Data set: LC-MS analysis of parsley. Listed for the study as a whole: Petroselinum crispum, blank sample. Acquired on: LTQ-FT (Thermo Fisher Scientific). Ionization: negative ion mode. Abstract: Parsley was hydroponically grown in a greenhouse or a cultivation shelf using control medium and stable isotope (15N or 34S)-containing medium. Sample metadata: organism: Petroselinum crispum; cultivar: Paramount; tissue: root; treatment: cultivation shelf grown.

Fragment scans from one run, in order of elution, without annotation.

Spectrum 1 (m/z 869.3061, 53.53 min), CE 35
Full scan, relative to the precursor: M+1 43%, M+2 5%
825.3405; 1000 | 596.1688; 561 | 562.2749; 375 | 851.4207; 302 | 740.5045; 299 | 306.1863; 254 | 739.9041; 164 | 272.1551; 161 | 564.3226; 106 | 254.0974; 74 | 824.2869; 74 | 577.9649; 63 | 304.0536; 58 | 850.3616; 47

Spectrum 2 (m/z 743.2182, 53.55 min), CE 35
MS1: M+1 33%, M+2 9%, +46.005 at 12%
545.2771; 1000 | 699.2556; 536 | 563.3107; 136 | 269.1671; 52 | 329.3353; 26 | 431.2958; 21

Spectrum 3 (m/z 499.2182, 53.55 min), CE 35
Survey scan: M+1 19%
455.3972; 1000 | 203.0734; 66 | 452.9793; 45 | 481.2999; 36 | 411.2432; 29 | 204.1213; 27

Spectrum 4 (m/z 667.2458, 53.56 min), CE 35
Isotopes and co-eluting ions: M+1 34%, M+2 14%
623.2948; 1000 | 579.4380; 629 | 545.4429; 366 | 415.2308; 150 | 622.6301; 90 | 561.3369; 84 | 605.3904; 59 | 649.4964; 58 | 417.4140; 55 | 365.2783; 46 | 578.7861; 40 | 511.3110; 31 | 621.3425; 27 | 338.1528; 27

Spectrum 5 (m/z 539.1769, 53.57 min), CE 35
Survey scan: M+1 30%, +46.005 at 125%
479.2315; 1000 | 497.3127; 562 | 203.0481; 383 | 285.0372; 176 | 495.3348; 130 | 283.1915; 57 | 283.9677; 40 | 418.9141; 24 | 243.1133; 23 | 453.3190; 20

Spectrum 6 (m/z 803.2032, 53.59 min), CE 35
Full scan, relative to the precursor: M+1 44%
759.2478; 1000

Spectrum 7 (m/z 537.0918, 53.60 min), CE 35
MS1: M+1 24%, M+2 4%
283.1073; 1000 | 493.2510; 612 | 243.1119; 98 | 451.1870; 68 | 429.2734; 53 | 504.2718; 38 | 505.3646; 31 | 327.1277; 20

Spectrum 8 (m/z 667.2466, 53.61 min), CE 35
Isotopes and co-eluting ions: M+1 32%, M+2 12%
623.2596; 1000 | 579.2909; 623 | 545.3466; 431 | 415.1610; 266 | 399.2000; 106 | 527.3095; 93 | 649.1143; 81 | 365.2213; 81 | 487.2396; 63 | 581.3959; 62 | 589.3106; 57 | 251.0032; 50 | 311.1451; 48 | 580.1216; 45

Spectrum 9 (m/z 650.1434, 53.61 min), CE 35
606.2883; 1000 | 617.0200; 177 | 603.4423; 168 | 627.8110; 141 | 631.8371; 131 | 514.6210; 115 | 612.2579; 102 | 314.0599; 85 | 561.3695; 83 | 474.0878; 75 | 591.6384; 74 | 518.5911; 71 | 539.4275; 63 | 560.2017; 62

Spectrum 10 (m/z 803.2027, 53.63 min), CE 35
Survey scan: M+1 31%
759.2438; 1000

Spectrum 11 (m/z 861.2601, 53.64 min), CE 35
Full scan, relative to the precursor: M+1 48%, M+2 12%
503.1896; 1000 | 359.1699; 359 | 443.3167; 333 | 401.1876; 92 | 327.1330; 36 | 431.1793; 30 | 517.2579; 27 | 283.0482; 26 | 344.1490; 21

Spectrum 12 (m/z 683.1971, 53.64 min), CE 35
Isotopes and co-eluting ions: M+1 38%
665.2858; 1000 | 653.3616; 101 | 551.1879; 98 | 639.3534; 53 | 562.3178; 42 | 353.2888; 23

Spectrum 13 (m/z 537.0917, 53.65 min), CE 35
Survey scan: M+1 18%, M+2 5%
283.0467; 1000 | 493.2466; 501 | 451.1849; 75 | 243.1653; 68 | 327.0334; 63 | 504.3806; 48 | 429.2260; 37

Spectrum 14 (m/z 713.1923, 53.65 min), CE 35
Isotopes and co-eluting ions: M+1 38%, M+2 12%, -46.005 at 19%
527.4666; 1000 | 668.6272; 902 | 695.2799; 751 | 667.3609; 649 | 626.6111; 566 | 669.2689; 516 | 694.1727; 461 | 551.3680; 424 | 509.2319; 311 | 682.2394; 288 | 651.1884; 264 | 431.0369; 238 | 617.3262; 232 | 547.4570; 224

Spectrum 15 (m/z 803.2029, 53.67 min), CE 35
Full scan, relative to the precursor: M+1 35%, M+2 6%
759.2825; 1000

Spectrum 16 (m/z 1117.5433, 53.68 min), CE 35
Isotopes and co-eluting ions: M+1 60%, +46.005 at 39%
955.5374; 1000 | 523.5518; 112 | 937.4993; 76 | 595.3240; 34 | 1099.4783; 27 | 757.2962; 22 | 731.6485; 21

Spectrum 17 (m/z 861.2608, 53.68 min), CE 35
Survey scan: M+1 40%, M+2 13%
503.2018; 1000 | 359.1696; 372 | 443.1914; 367 | 401.2486; 63 | 431.2167; 34 | 327.2037; 31 | 344.1644; 28 | 517.2306; 28 | 282.9923; 24

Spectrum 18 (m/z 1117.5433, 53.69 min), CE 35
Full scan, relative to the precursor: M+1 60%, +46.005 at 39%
955.5542; 1000 | 956.5695; 370 | 523.5054; 129 | 937.4972; 68 | 524.5416; 35 | 1099.5090; 33 | 595.3969; 28 | 757.5232; 24 | 938.6290; 21

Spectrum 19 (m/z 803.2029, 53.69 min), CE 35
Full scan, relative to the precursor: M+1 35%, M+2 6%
760.3021; 1000 | 759.2302; 622 | 659.6485; 28 | 660.5211; 23 | 786.4615; 22

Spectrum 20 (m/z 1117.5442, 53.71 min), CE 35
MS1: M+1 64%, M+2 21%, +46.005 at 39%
955.5604; 1000 | 523.5751; 126 | 937.6360; 70 | 595.4130; 31 | 1099.5830; 30

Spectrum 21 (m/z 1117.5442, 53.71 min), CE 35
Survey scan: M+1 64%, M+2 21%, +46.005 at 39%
955.5726; 1000 | 956.5260; 271 | 523.4675; 108 | 937.5472; 64 | 595.3958; 34 | 524.5988; 29 | 1099.5050; 23

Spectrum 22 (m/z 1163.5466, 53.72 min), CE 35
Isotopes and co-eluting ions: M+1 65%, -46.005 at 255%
1001.4413; 1000 | 1021.4683; 787 | 986.4459; 649 | 627.4132; 382 | 1143.7704; 331 | 1103.9497; 318 | 687.4529; 265 | 1142.6635; 259 | 1061.6235; 203 | 579.5704; 146 | 549.2047; 115 | 841.5476; 115 | 923.6755; 103 | 593.2513; 98

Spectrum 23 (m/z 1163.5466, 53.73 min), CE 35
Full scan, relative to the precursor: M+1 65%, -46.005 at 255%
914.7637; 1000 | 1144.0935; 639 | 1144.8857; 504 | 1134.7559; 281 | 832.4670; 179 | 1116.0863; 134 | 1147.2207; 91 | 538.5380; 90 | 1001.3734; 89 | 826.4994; 82 | 828.4153; 72 | 657.2792; 63 | 1118.5106; 54 | 1088.8054; 49

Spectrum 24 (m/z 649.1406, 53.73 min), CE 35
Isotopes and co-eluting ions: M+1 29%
605.2725; 1000 | 589.3438; 686 | 311.3101; 503 | 520.2980; 393 | 604.4922; 367 | 485.2181; 343 | 491.4553; 333 | 630.5839; 278 | 603.0081; 254 | 616.4603; 239 | 298.1389; 219 | 339.1422; 219 | 515.1141; 215 | 480.5558; 185

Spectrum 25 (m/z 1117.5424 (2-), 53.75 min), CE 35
955.5671; 1000 | 523.5294; 120 | 937.5703; 64 | 1099.5012; 31 | 595.3971; 25

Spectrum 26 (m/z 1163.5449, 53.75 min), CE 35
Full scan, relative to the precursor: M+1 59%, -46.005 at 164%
1001.8856; 1000 | 1143.6575; 650 | 776.3167; 449 | 1131.4255; 182 | 529.3311; 121 | 860.4041; 85 | 1145.4463; 73 | 1000.3910; 68 | 1116.5726; 36

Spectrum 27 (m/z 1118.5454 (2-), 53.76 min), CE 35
955.5461; 1000 | 956.5577; 394 | 523.4816; 111 | 937.4628; 60 | 1099.4683; 30 | 938.5272; 30 | 595.3293; 26 | 524.5834; 25 | 613.6042; 21

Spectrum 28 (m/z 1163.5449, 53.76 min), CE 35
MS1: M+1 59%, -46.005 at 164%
1065.5613; 1000 | 1104.6149; 848 | 1146.3057; 836 | 1002.6410; 801 | 1102.3235; 540 | 1072.2859; 470 | 419.2288; 364 | 482.3064; 262 | 1083.0532; 261 | 980.6261; 261 | 1008.9043; 168 | 1012.6277; 139 | 1144.6748; 125 | 865.2065; 122

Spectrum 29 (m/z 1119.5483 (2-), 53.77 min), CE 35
956.5920; 1000 | 957.5830; 596 | 955.5793; 193 | 524.5592; 92 | 523.5707; 92 | 938.5645; 40 | 1100.4327; 34 | 596.3739; 33 | 525.6898; 30 | 939.5167; 29 | 958.6606; 29

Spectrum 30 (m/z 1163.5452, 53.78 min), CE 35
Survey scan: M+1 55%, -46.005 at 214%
1001.5129; 1000 | 1143.6604; 999 | 1142.6707; 492 | 1117.5105; 313 | 981.6688; 145 | 979.5504; 101 | 1101.7761; 89 | 659.0782; 69 | 985.5195; 65
